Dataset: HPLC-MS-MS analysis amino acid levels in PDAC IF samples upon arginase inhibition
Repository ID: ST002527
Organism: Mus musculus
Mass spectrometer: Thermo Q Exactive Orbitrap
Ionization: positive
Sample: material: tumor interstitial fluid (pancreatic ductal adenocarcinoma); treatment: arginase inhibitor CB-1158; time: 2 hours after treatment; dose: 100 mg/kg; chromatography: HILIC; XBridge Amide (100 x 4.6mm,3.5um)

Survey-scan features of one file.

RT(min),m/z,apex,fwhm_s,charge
9.11,248.9150,1.1e5,10,-
9.11,436.9529,1.1e5,6,-
9.11,180.8712,1.1e5,10,-
9.11,312.8445,1.0e5,6,-
9.11,316.8174,1.0e5,7,-
9.11,447.9673,1.0e5,6,-
9.11,454.9638,9.9e4,9,-
9.11,314.0744,9.6e4,6,-
9.11,288.8863,8.4e4,7,-
9.11,151.0964,7.5e4,17,-
9.13,264.9273,6.8e5,10,-
9.13,372.8282,6.8e5,9,-
9.13,196.9609,5.6e5,11,-
9.13,334.8728,5.1e5,10,-
9.13,96.9276,4.7e5,11,-
9.13,294.9287,4.6e5,13,-
9.13,434.8661,4.5e5,9,-
9.13,362.9039,4.3e5,9,-
9.13,286.8881,3.8e5,10,-
9.13,406.8257,3.3e5,10,-
9.13,284.8723,3.1e5,9,-
9.13,416.8547,3.1e5,9,-
9.13,437.0106,3.1e5,9,-
9.13,222.8992,2.8e5,10,-
9.13,237.9785,2.8e5,17,-
9.13,360.1490,2.8e5,9,-
9.13,392.9054,2.7e5,10,-
9.13,374.8261,2.7e5,7,-
9.13,124.9225,2.7e5,16,-
9.13,338.9758,2.5e5,9,-
9.13,306.9374,2.3e5,9,-
9.13,408.8231,2.2e5,9,-
9.13,276.1184,2.1e5,9,-
9.13,138.9318,2.0e5,10,-
9.13,266.9253,1.7e5,9,-
9.13,192.9061,1.4e5,6,-
9.13,432.8505,1.4e5,7,-
9.13,419.0342,1.4e5,9,-
9.13,470.8049,1.3e5,6,-
9.13,460.8804,1.3e5,6,-
9.13,212.8514,1.3e5,10,-
9.13,364.9016,1.3e5,6,-
9.13,236.9024,1.3e5,7,-
9.13,167.9646,1.2e5,11,-
9.13,180.9661,1.0e5,7,-
9.13,278.8615,9.8e4,10,-
9.13,427.9411,9.4e4,6,-
9.13,490.8816,9.4e4,6,-
9.16,339.0337,4.2e5,10,-
9.16,138.9325,2.2e5,9,-
9.16,77.9262,1.8e5,14,-
9.16,98.0001,1.4e5,23,-
9.16,400.9538,1.4e5,10,-
9.16,182.8878,1.3e5,10,-
9.16,215.0305,1.2e5,10,-
9.16,444.9069,1.1e5,6,-
9.16,361.9409,1.0e5,9,-
9.16,402.8785,9.9e4,6,-
9.16,164.9348,7.5e4,9,-
9.16,198.9590,7.1e4,9,-
9.18,356.8542,5.6e5,7,-
9.18,294.8727,4.1e5,7,-
9.18,418.8921,3.8e5,7,-
9.18,318.8984,3.1e5,6,-
9.18,400.8805,2.9e5,7,-
9.18,169.9944,2.3e5,9,-
9.18,390.8516,2.2e5,6,-
9.18,392.8494,1.3e5,6,-
9.18,193.9823,9.6e4,7,-
9.20,292.8750,7.8e5,7,-
9.20,204.9272,7.7e5,9,-
9.20,320.9153,7.2e5,7,-
9.20,463.0815,5.2e5,9,-
9.20,162.8991,5.2e5,9,-
9.20,225.0254,5.1e5,10,-
9.20,384.9067,4.9e5,7,-
9.20,248.9534,4.7e5,9,-
9.20,222.9391,4.7e5,9,-
9.20,422.8835,4.6e5,6,-
9.20,84.9111,3.9e5,24,-
9.20,346.9298,3.7e5,9,-
9.20,216.0143,3.6e5,9,-
9.20,466.9100,3.4e5,6,-
9.20,165.9875,3.2e5,10,-
9.20,438.8574,3.1e5,6,-
9.20,178.0585,2.9e5,14,-
9.20,402.9185,2.8e5,7,-
9.20,278.9551,2.4e5,9,-
9.20,304.9018,2.3e5,6,-
9.20,374.8778,2.3e5,9,-
9.20,232.9584,2.3e5,7,-
9.20,482.8843,2.1e5,6,-
9.20,260.9338,2.0e5,7,-
9.20,342.8785,2.0e5,6,-
9.20,365.1044,1.9e5,11,-
9.20,421.0362,1.8e5,6,-
9.20,136.9592,1.7e5,13,-
9.20,376.9309,1.7e5,9,-
9.20,194.8985,1.6e5,9,-
9.20,136.8824,1.4e5,7,-
